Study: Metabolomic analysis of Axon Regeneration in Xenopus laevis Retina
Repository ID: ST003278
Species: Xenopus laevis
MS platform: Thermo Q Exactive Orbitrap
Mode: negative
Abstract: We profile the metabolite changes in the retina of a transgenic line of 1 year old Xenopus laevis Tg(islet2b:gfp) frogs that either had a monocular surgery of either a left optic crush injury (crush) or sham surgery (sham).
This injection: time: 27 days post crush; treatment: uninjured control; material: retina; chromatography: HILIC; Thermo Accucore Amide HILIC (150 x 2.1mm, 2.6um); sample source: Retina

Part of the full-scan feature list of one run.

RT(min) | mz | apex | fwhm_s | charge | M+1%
1.46 | 160.8683 | 3.4e3 | 23 | - | -
1.48 | 123.9009 | 4.6e4 | 9 | - | -
1.50 | 132.8708 | 6.2e3 | 9 | - | -
1.50 | 336.8590 | 4.6e3 | 8 | - | -
1.50 | 139.8959 | 4.4e3 | 12 | - | -
1.50 | 263.1151 | 4.4e3 | 8 | - | -
1.50 | 121.0103 | 2.5e3 | 7 | - | -
1.51 | 180.9724 | 4.8e4 | 4 | - | -
1.51 | 170.8701 | 4.3e4 | 6 | - | -
1.51 | 164.0040 | 3.7e4 | 19 | - | -
1.51 | 142.8956 | 3.6e4 | 24 | - | -
1.51 | 186.1030 | 3.3e4 | 9 | - | -
1.51 | 128.9585 | 3.2e4 | 4 | - | -
1.51 | 158.8458 | 3.2e4 | 3 | - | -
1.51 | 193.8150 | 3.0e4 | 5 | - | -
1.51 | 248.9605 | 2.9e4 | 4 | - | -
1.51 | 172.8671 | 2.7e4 | 6 | - | -
1.51 | 146.9377 | 2.5e4 | 4 | - | -
1.51 | 135.9699 | 2.4e4 | 4 | - | -
1.51 | 194.9880 | 2.2e4 | 39 | - | -
1.51 | 178.9766 | 1.9e4 | 9 | - | -
1.51 | 176.8166 | 1.8e4 | 4 | - | -
1.51 | 257.8192 | 1.7e4 | 4 | - | -
1.51 | 166.8324 | 1.7e4 | 4 | - | -
1.51 | 255.8221 | 1.6e4 | 4 | - | -
1.51 | 186.0013 | 1.5e4 | 4 | - | -
1.51 | 173.0843 | 1.5e4 | 7 | 1 | 10
1.51 | 129.9748 | 1.4e4 | 4 | - | -
1.51 | 316.9480 | 1.4e4 | 6 | - | -
1.51 | 182.8961 | 1.4e4 | 4 | - | -
1.51 | 224.8034 | 1.3e4 | 7 | - | -
1.51 | 172.0833 | 1.1e4 | 5 | - | -
1.51 | 258.9160 | 1.1e4 | 6 | - | -
1.51 | 126.8799 | 1.0e4 | 4 | - | -
1.51 | 179.9021 | 1.0e4 | 4 | - | -
1.51 | 191.8545 | 9.9e3 | 4 | - | -
1.51 | 196.8108 | 9.7e3 | 13 | - | -
1.51 | 231.9314 | 9.5e3 | 4 | - | -
1.51 | 192.9283 | 9.2e3 | 4 | - | -
1.51 | 196.9464 | 9.1e3 | 4 | - | -
1.51 | 114.9886 | 7.8e3 | 13 | - | -
1.51 | 384.9356 | 7.7e3 | 9 | - | -
1.51 | 169.8732 | 7.3e3 | 4 | - | -
1.51 | 259.8163 | 6.8e3 | 6 | - | -
1.51 | 230.7661 | 6.6e3 | 4 | - | -
1.51 | 185.8650 | 6.4e3 | 4 | - | -
1.51 | 214.8795 | 6.2e3 | 4 | - | -
1.51 | 325.1845 | 6.1e3 | 8 | - | -
1.51 | 132.8703 | 5.9e3 | 5 | - | -
1.51 | 225.8970 | 5.7e3 | 6 | - | -
1.51 | 188.9325 | 5.6e3 | 8 | - | -
1.51 | 232.7638 | 5.6e3 | 4 | - | -
1.51 | 128.8770 | 5.5e3 | 4 | - | -
1.51 | 181.8992 | 5.3e3 | 9 | - | -
1.51 | 234.7613 | 5.3e3 | 6 | - | -
1.51 | 145.9408 | 5.3e3 | 5 | - | -
1.51 | 118.9297 | 5.3e3 | 8 | - | -
1.51 | 197.8892 | 5.1e3 | 4 | - | -
1.51 | 119.9458 | 4.4e3 | 7 | - | -
1.51 | 400.9095 | 4.3e3 | 8 | - | -
1.51 | 154.9227 | 4.3e3 | 7 | - | -
1.51 | 207.9182 | 4.1e3 | 6 | - | -
1.51 | 249.0993 | 4.0e3 | 5 | - | -
1.51 | 240.8552 | 3.8e3 | 7 | - | -
1.51 | 257.9191 | 3.5e3 | 10 | - | -
1.51 | 182.8098 | 3.2e3 | 5 | - | -
1.51 | 143.8642 | 3.1e3 | 7 | - | -
1.51 | 161.8490 | 3.0e3 | 10 | - | -
1.51 | 156.8720 | 2.7e3 | 7 | - | -
1.51 | 310.9618 | 2.5e3 | 6 | - | -
1.51 | 116.9273 | 2.4e3 | 13 | - | -
1.51 | 87.7097 | 2.2e3 | 12 | - | -
1.53 | 102.9556 | 1.0e4 | 4 | - | -
1.53 | 82.9528 | 8.4e3 | 13 | - | -
1.56 | 134.8613 | 1.6e4 | 8 | - | -
1.56 | 789.4076 | 2.4e3 | 24 | - | -
1.63 | 87.7183 | 2.3e3 | 6 | - | -
1.65 | 68.9944 | 2.4e4 | 15 | - | -
1.65 | 134.8598 | 4.1e3 | 13 | - | -
1.67 | 135.9699 | 1.4e4 | 12 | - | -
1.67 | 138.0045 | 1.3e4 | 5 | - | -
1.67 | 224.8033 | 1.0e4 | 6 | - | -
1.67 | 87.7150 | 2.6e3 | 12 | - | -
1.69 | 137.0081 | 1.4e4 | 6 | - | -
1.69 | 165.9019 | 3.5e3 | 12 | - | -
1.70 | 180.9723 | 2.9e4 | 6 | - | -
1.70 | 789.4228 | 2.5e3 | 13 | - | -
1.72 | 159.8685 | 4.2e4 | 19 | - | -
1.72 | 164.0040 | 4.0e4 | 7 | - | -
1.72 | 178.9766 | 2.3e4 | 7 | - | -
1.72 | 102.9556 | 2.1e4 | 4 | - | -
1.72 | 173.0843 | 1.6e4 | 9 | - | -
1.72 | 172.0832 | 1.0e4 | 12 | - | -
1.72 | 194.8551 | 3.9e3 | 93 | - | -
1.72 | 209.0612 | 3.6e3 | 10 | - | -
1.74 | 180.8990 | 5.3e4 | 9 | - | -
1.74 | 170.8700 | 4.1e4 | 7 | - | -
1.74 | 193.8150 | 3.0e4 | 6 | - | -
1.74 | 158.8458 | 2.9e4 | 8 | - | -
1.74 | 68.9944 | 2.7e4 | 4 | - | -
